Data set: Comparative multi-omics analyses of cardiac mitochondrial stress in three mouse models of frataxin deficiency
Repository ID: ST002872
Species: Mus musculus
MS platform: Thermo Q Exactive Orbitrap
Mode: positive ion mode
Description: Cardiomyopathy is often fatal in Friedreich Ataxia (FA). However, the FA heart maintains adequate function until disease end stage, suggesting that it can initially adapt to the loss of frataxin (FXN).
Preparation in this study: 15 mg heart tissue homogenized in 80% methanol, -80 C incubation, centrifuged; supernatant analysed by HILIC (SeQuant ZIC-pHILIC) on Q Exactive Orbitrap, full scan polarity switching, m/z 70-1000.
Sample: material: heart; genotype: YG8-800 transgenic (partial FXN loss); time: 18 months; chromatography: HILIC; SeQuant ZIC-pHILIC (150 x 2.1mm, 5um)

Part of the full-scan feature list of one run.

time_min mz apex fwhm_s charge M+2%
0.43 171.149 1.3e6 17 - -
0.59 83.060 2.5e6 5 - -
0.74 81.045 1.7e6 42 - -
0.90 83.060 2.4e6 7 - -
1.37 171.149 1.1e6 23 - -
1.40 114.091 1.0e6 20 - -
1.40 130.159 7.1e5 26 - -
1.42 83.060 2.5e6 7 - -
1.53 163.133 8.1e5 16 - -
1.55 81.045 1.7e6 5 - -
1.55 74.096 8.1e5 16 1 -
1.67 83.060 2.5e6 7 - -
1.67 81.045 1.7e6 11 - -
1.87 393.285 1.1e7 10 1 3
1.87 376.259 3.9e6 10 1 3
1.87 434.312 8.7e5 9 1 3
1.96 130.159 7.1e5 52 - -
1.98 205.143 5.5e5 9 1 -
2.00 316.211 1.0e6 10 1 -
2.02 614.353 7.1e5 12 - -
2.04 309.226 9.6e5 10 1 -
2.04 615.347 5.6e5 12 1 -
2.06 83.060 7.4e6 15 1 -
2.06 326.253 7.5e5 10 1 -
2.08 613.351 1.6e6 15 - -
2.08 222.085 1.6e6 16 1 -
2.10 81.045 2.2e6 37 - -
2.10 241.093 1.6e6 12 - -
2.10 273.167 6.8e5 10 - -
2.10 115.053 6.7e5 12 - -
2.12 238.099 9.6e8 12 1 32
2.12 125.015 1.2e7 17 1 30
2.12 83.060 7.5e6 21 - -
2.12 179.062 6.4e6 18 1 30
2.12 251.185 4.8e6 10 1 -
2.12 239.097 3.9e6 13 - -
2.12 163.030 1.3e6 18 - -
2.12 114.091 1.2e6 37 - -
2.12 217.106 1.0e6 8 - -
2.12 167.045 8.8e5 20 - -
2.12 240.112 8.7e5 11 - -
2.12 165.010 7.8e5 20 - -
2.12 165.046 7.3e5 17 1 -
2.14 220.088 5.0e6 17 1 -
2.14 152.026 7.6e5 13 - -
2.14 416.227 7.4e5 12 1 -
2.14 235.089 7.2e5 13 - -
2.14 604.353 6.3e5 12 - -
2.16 238.083 2.3e6 15 - -
2.16 238.072 5.6e5 15 - -
2.18 163.133 1.4e6 179 - -
2.18 238.119 1.1e6 13 - -
2.18 118.086 6.9e5 25 - -
2.20 189.046 8.8e5 20 - -
2.20 520.332 8.3e5 11 1 -
2.22 476.306 1.5e6 11 1 -
2.22 560.327 5.7e5 12 1 -
2.24 224.083 8.2e7 11 1 32
2.24 207.057 1.8e7 18 1 34
2.24 166.042 7.9e6 22 - -
2.24 254.093 3.8e6 22 1 34
2.24 168.039 2.5e6 22 1 -
2.26 432.279 2.3e6 10 1 -
2.26 206.073 6.3e5 10 1 35
2.28 193.143 1.4e6 7 1 -
2.30 388.253 3.1e6 10 1 3
2.32 114.091 1.1e6 15 - -
2.37 344.227 3.5e6 9 1 2
2.39 81.045 1.8e6 9 - -
2.43 83.060 6.0e6 19 - -
2.43 300.201 2.6e6 8 1 2
2.43 283.175 1.1e6 9 1 1
2.47 171.149 1.2e6 70 - -
2.51 192.159 2.2e6 10 1 -
2.51 239.148 2.0e6 8 1 -
2.51 256.175 1.6e6 8 1 -
2.58 240.078 2.7e6 13 1 32
2.58 221.122 9.7e5 19 - -
2.58 221.119 8.0e5 18 - -
2.62 221.110 1.4e8 22 1 4
2.62 222.109 7.1e5 23 - -
2.64 114.091 1.7e6 81 1 -
2.64 477.190 1.1e6 17 1 39
2.66 195.122 6.0e6 8 1 1
2.66 217.105 1.1e6 8 1 -
2.66 212.149 1.0e6 8 1 -
2.68 83.060 5.8e6 6 - -
2.70 316.248 1.2e6 14 1 3
2.72 138.091 1.2e6 8 1 -
2.72 401.129 5.7e5 9 1 5
2.75 198.052 7.9e6 8 1 1
2.75 181.026 7.0e6 8 1 1
2.75 222.052 6.5e6 8 1 1
2.75 239.079 2.0e6 8 - -
2.75 244.034 1.5e6 6 1 -
2.75 357.103 1.3e6 13 1 36
2.75 314.232 1.2e6 13 1 2
2.75 203.008 1.1e6 8 1 -
2.81 83.060 5.4e6 24 - -
2.83 360.201 1.5e6 8 1 2
2.83 118.086 6.4e5 24 - -
2.85 254.094 2.8e6 6 1 31
2.85 330.263 1.1e6 6 1 -
2.87 288.216 6.1e6 5 1 2
2.87 151.096 5.9e6 5 1 1
2.87 173.078 2.3e6 5 1 -
2.87 168.123 2.3e6 5 1 -
2.87 244.190 9.5e5 5 1 8
2.87 358.258 7.8e5 6 1 -
2.87 226.180 5.8e5 5 1 -
2.90 286.201 1.0e6 7 1 -
2.92 247.166 2.5e6 8 1 -
2.92 332.242 2.2e6 8 1 2
2.92 323.224 2.0e6 7 1 -
2.92 124.087 1.7e6 8 1 -
2.94 118.086 9.2e5 12 - -
2.98 171.149 1.1e6 9 - -
3.03 298.096 1.4e6 30 1 5
3.20 83.060 3.4e6 9 - -
3.22 260.185 3.1e6 30 1 1
3.22 81.045 2.0e6 25 - -
3.22 118.086 9.9e5 19 - -
3.35 171.149 1.1e6 29 - -
3.37 123.055 3.7e7 17 1 -
3.40 202.180 5.4e6 29 1 -
3.42 83.060 3.9e6 33 - -
3.42 302.196 1.4e6 43 1 1
3.48 81.045 1.9e6 13 - -
3.48 118.086 8.9e5 83 - -
3.48 95.060 6.9e5 141 - -
3.62 96.044 1.2e6 13 1 -
3.62 171.149 1.0e6 5 - -
3.64 124.087 8.6e5 197 - -
3.71 171.149 9.9e5 11 - -
3.73 81.045 1.8e6 4 - -
3.91 171.149 1.0e6 16 - -
3.98 81.045 1.8e6 5 - -
4.12 83.060 2.7e6 20 - -
4.21 171.149 1.0e6 22 - -
4.32 83.060 2.6e6 16 - -
4.32 81.045 1.8e6 22 - -
4.48 144.982 5.8e5 8 1 42
4.50 83.060 2.4e6 8 - -
4.50 171.149 9.4e5 12 - -
4.52 246.170 9.7e5 46 1 -
4.64 130.159 2.6e6 22 1 -
4.66 81.045 1.8e6 37 - -
4.66 247.166 1.0e6 169 - -
4.95 150.112 1.9e6 7 1 -
4.97 123.055 1.3e6 52 - -
5.00 235.117 8.3e5 20 1 -
5.04 257.099 1.6e6 21 1 1
5.04 217.107 9.2e5 20 1 1
5.04 252.144 8.4e5 20 1 1
5.09 81.045 1.8e6 22 - -
5.18 171.149 1.0e6 43 - -
5.20 118.086 1.1e6 27 - -
5.28 232.154 3.3e7 18 1 1
5.30 83.060 5.0e6 25 - -
5.30 163.133 7.4e5 37 - -
5.34 160.133 5.4e5 15 1 -
5.38 83.060 5.1e6 16 1 -
5.38 81.045 1.7e6 5 - -
5.38 118.086 1.4e6 15 - -
5.38 269.101 7.6e5 17 - -
5.41 268.104 6.9e7 17 1 1
5.51 180.138 1.7e6 26 1 -
5.51 128.953 5.5e5 62 - -
5.55 136.062 1.7e7 15 1 -
5.57 81.045 1.7e6 11 - -
5.57 236.164 1.2e6 27 1 1
5.62 83.060 3.0e6 11 - -
5.71 81.045 1.4e6 7 - -
5.71 276.180 8.7e5 18 1 -
5.73 115.069 8.8e5 5 - -
5.79 227.125 3.3e6 9 1 -
5.79 146.117 2.6e6 7 - -
5.79 172.119 8.9e5 15 1 -
5.82 114.066 2.9e7 12 1 -
5.82 136.048 2.0e6 12 1 -
5.82 115.069 1.4e6 8 1 -
5.84 123.055 1.1e6 28 - -
5.93 165.051 5.5e5 33 - -
5.95 210.133 1.2e6 14 1 1
5.97 146.117 1.0e7 11 1 -
5.99 230.139 6.4e5 13 1 -
6.02 118.086 1.3e6 10 - -
6.06 218.138 3.4e7 13 1 1
6.08 83.060 3.8e6 9 - -
6.08 114.091 9.0e5 23 - -
6.12 83.060 4.8e6 14 - -
6.14 241.154 5.4e6 13 1 1
6.18 118.086 8.9e5 4 - -
6.25 229.154 1.6e8 13 1 1
6.25 457.301 2.4e6 8 1 4
6.25 251.136 2.1e6 11 1 -
6.25 230.152 1.2e6 14 - -
6.25 159.028 9.1e5 5 - -
6.25 165.051 5.9e5 15 - -
6.31 83.060 4.7e6 17 - -
